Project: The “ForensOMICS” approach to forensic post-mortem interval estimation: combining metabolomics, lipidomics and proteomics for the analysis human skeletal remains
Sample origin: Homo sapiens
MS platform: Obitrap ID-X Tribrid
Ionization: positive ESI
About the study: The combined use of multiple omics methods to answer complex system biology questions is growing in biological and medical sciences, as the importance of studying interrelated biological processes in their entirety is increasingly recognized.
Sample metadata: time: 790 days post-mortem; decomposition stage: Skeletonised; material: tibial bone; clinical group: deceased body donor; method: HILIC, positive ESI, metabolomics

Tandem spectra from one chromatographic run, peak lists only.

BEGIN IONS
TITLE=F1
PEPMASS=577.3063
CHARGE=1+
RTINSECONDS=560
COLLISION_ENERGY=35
78.027 3
83.929 4
102.939 3
134.082 3
265.898 3
362.728 3
421.772 3
449.212 5
559.294 4
559.884 3
577.306 100
END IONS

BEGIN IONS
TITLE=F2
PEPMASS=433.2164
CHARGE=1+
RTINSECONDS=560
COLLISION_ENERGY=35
70.065 5
90.097 3
118.145 3
121.936 4
202.883 4
219.053 3
277.126 6
334.148 6
336.159 4
345.928 4
415.204 4
433.216 100
END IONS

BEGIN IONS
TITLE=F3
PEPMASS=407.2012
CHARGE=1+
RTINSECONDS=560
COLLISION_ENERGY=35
151.190 3
174.000 3
228.898 3
231.779 3
255.746 3
308.122 4
331.265 3
362.178 5
389.191 8
407.201 100
END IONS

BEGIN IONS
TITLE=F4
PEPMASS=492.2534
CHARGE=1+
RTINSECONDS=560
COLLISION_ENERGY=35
135.111 5
221.802 5
295.852 5
492.253 100
END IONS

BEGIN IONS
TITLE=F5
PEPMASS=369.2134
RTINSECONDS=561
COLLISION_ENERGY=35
70.065 100
82.975 28
169.133 67
173.091 42
219.010 26
287.162 40
END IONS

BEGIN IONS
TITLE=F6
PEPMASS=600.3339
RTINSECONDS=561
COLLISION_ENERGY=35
86.060 28
92.080 26
156.177 28
171.076 100
213.228 33
370.169 28
430.228 55
600.336 82
END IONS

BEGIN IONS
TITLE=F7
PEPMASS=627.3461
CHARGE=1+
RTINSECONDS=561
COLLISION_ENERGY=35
127.087 11
138.006 11
140.897 9
147.091 11
155.081 10
179.873 10
211.144 11
226.118 12
279.833 11
280.977 10
304.857 11
409.077 9
453.245 21
481.276 14
552.311 19
589.422 9
604.573 10
627.345 100
END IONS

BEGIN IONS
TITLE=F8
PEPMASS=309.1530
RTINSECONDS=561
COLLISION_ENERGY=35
59.049 37
69.065 7
86.904 8
90.976 18
197.165 9
309.152 100
END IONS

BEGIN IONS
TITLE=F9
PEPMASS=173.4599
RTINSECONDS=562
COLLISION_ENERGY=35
57.689 13
68.049 12
72.917 13
80.489 12
84.814 13
124.019 13
151.794 15
173.463 100
END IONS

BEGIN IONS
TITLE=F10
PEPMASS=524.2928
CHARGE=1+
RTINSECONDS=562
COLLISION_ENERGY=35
70.065 9
98.060 3
115.086 3
126.054 6
127.086 2
155.081 4
197.091 4
228.134 2
231.771 3
241.835 3
254.160 9
264.861 3
301.914 3
311.181 6
318.859 3
406.405 3
524.293 100
END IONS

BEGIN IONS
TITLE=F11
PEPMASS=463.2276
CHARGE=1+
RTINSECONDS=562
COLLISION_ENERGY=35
96.070 4
150.979 5
229.275 5
261.152 5
285.897 5
303.173 5
376.196 6
433.218 7
440.266 5
446.206 5
463.227 100
END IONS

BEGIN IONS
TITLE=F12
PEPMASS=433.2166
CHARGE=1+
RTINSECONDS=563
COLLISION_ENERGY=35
90.990 5
181.202 4
183.029 5
225.207 4
277.126 7
334.148 7
390.338 4
433.217 100
END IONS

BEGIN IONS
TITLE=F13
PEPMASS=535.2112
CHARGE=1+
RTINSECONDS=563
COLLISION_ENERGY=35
88.066 5
321.976 5
420.982 6
464.174 43
535.212 100
END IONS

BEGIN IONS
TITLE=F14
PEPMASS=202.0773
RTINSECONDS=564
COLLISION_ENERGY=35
66.075 3
102.030 3
102.091 5
169.892 3
202.077 100
END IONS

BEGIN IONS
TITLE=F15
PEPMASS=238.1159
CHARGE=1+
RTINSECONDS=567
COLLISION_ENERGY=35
56.327 10
61.237 10
69.470 10
86.813 11
126.756 11
147.333 14
147.342 16
147.353 18
147.362 24
147.372 13
147.380 13
173.457 24
207.274 10
238.116 100
END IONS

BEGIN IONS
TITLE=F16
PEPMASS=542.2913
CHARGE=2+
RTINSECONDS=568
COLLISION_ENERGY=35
104.151 2
114.952 2
129.102 3
136.463 3
144.850 3
153.424 3
155.081 3
155.391 2
160.629 3
161.352 3
161.424 3
169.133 16
173.461 25
174.980 3
187.106 3
200.103 3
202.714 3
216.044 3
228.133 5
236.248 3
241.091 4
254.149 13
297.191 6
325.187 10
332.730 3
396.223 10
493.520 4
542.291 100
643.559 4
695.712 4
END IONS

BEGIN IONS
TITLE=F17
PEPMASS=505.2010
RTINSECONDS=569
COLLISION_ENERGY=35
70.937 3
77.067 3
137.117 3
141.020 3
170.845 3
184.804 3
281.138 3
307.137 14
364.156 4
374.817 3
417.720 3
456.401 3
460.181 8
493.399 4
505.201 100
END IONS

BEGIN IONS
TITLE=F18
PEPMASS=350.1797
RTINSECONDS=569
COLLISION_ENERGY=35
71.085 4
90.976 24
91.020 5
151.097 5
179.042 5
205.057 7
350.180 100
END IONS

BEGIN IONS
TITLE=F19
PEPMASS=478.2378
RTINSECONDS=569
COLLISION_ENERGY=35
136.091 6
179.017 6
197.019 5
326.136 7
419.202 8
478.237 100
END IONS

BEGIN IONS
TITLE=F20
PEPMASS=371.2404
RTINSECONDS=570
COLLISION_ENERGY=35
70.065 41
185.128 100
195.802 13
313.187 25
END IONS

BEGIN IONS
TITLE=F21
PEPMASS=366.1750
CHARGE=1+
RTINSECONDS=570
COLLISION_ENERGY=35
222.121 9
223.233 4
225.890 4
238.921 3
267.105 8
301.127 4
336.162 7
344.023 3
348.164 8
366.175 100
END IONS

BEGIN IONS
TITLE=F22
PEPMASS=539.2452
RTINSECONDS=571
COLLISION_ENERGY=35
76.049 80
112.920 71
130.869 71
171.076 83
231.279 76
239.102 78
244.129 98
261.919 83
286.139 81
296.123 100
313.982 86
367.162 95
475.854 95
521.466 83
END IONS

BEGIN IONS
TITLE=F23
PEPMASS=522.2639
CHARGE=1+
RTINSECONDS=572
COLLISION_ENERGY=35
81.939 2
104.936 2
128.836 2
213.866 2
275.192 2
350.181 4
397.183 2
443.200 4
478.238 10
493.050 2
504.254 5
522.263 100
END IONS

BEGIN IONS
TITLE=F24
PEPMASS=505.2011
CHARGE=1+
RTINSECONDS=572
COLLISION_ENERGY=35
89.059 6
90.941 3
112.151 3
133.085 4
164.920 4
168.122 3
185.013 4
189.799 4
275.760 4
287.224 4
307.136 6
314.180 4
420.048 4
465.993 4
505.201 100
END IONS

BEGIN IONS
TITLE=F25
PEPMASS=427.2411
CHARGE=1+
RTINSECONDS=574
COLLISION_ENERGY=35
70.065 49
71.085 23
98.897 19
140.175 18
164.026 20
203.127 25
285.343 22
313.015 23
427.241 100
END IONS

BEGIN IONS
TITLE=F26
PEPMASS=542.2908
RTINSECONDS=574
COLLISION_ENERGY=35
88.948 38
119.039 35
129.102 36
137.046 33
139.914 32
169.826 36
286.059 36
325.736 35
488.275 34
542.287 100
END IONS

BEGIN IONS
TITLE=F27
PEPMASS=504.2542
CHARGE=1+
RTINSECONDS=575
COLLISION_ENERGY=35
89.059 2
108.146 2
172.172 2
177.059 2
348.164 14
376.156 2
376.196 4
395.249 2
405.185 18
433.179 2
450.122 2
504.253 100
END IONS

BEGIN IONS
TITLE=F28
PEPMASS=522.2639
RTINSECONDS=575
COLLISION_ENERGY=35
86.932 6
198.013 9
478.237 12
522.264 100
END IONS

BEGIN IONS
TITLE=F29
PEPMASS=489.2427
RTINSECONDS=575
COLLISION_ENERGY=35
84.037 2
190.108 2
191.974 2
277.126 5
314.884 2
316.786 3
446.373 3
468.522 3
471.227 2
489.242 100
END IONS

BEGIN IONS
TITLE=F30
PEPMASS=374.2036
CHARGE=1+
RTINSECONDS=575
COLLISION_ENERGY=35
68.101 30
72.081 68
78.107 25
86.096 34
100.991 28
123.830 29
129.065 38
129.102 98
134.061 32
143.081 39
147.076 89
157.097 100
182.919 32
183.112 35
214.239 26
218.113 36
228.134 67
END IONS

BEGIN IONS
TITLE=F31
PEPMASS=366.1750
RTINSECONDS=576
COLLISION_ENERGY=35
65.056 13
144.053 13
279.142 27
293.794 14
339.398 13
366.175 100
END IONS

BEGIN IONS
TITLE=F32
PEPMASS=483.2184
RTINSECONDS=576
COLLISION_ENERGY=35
72.070 92
76.050 91
96.023 93
96.055 99
276.264 100
END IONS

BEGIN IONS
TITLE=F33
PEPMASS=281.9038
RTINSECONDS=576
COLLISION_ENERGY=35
63.913 32
84.016 26
90.976 100
102.958 26
123.030 30
130.993 26
146.991 29
269.189 29
END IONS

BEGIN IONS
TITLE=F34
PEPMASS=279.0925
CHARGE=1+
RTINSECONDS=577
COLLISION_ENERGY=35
68.719 9
84.566 10
105.483 8
133.994 9
141.223 10
173.461 100
182.081 8
257.572 9
END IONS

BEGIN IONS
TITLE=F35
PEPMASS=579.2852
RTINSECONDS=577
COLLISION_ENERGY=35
83.921 2
108.037 2
120.082 2
240.077 2
264.785 2
293.158 2
350.180 8
352.158 4
364.086 3
393.415 2
423.194 4
478.130 2
480.216 6
517.247 3
535.256 5
561.274 4
579.285 100
END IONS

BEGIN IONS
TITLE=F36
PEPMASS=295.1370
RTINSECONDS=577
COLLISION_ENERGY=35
63.921 6
73.045 6
90.976 38
158.964 15
170.992 6
180.972 7
265.126 11
277.216 7
295.137 100
END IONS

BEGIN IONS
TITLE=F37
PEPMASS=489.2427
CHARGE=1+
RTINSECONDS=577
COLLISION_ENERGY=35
70.065 51
120.000 42
246.935 44
265.126 90
324.207 39
334.147 100
362.142 65
365.867 52
391.171 79
393.137 89
445.216 98
END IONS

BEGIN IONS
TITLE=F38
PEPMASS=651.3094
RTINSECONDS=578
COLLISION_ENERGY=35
117.950 41
187.844 38
243.097 42
258.845 41
268.129 82
293.347 43
296.124 61
356.193 60
409.172 40
448.185 48
453.245 74
466.193 100
479.841 49
490.286 47
582.070 46
628.600 42
633.297 41
END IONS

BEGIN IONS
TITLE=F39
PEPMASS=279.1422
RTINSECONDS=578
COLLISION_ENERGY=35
57.070 4
71.018 3
81.070 4
149.023 22
167.084 4
173.051 6
199.976 3
219.056 100
264.946 3
279.142 64
END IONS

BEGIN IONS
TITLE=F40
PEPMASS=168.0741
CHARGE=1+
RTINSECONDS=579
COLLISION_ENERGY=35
67.092 45
108.976 45
129.132 43
168.074 100
END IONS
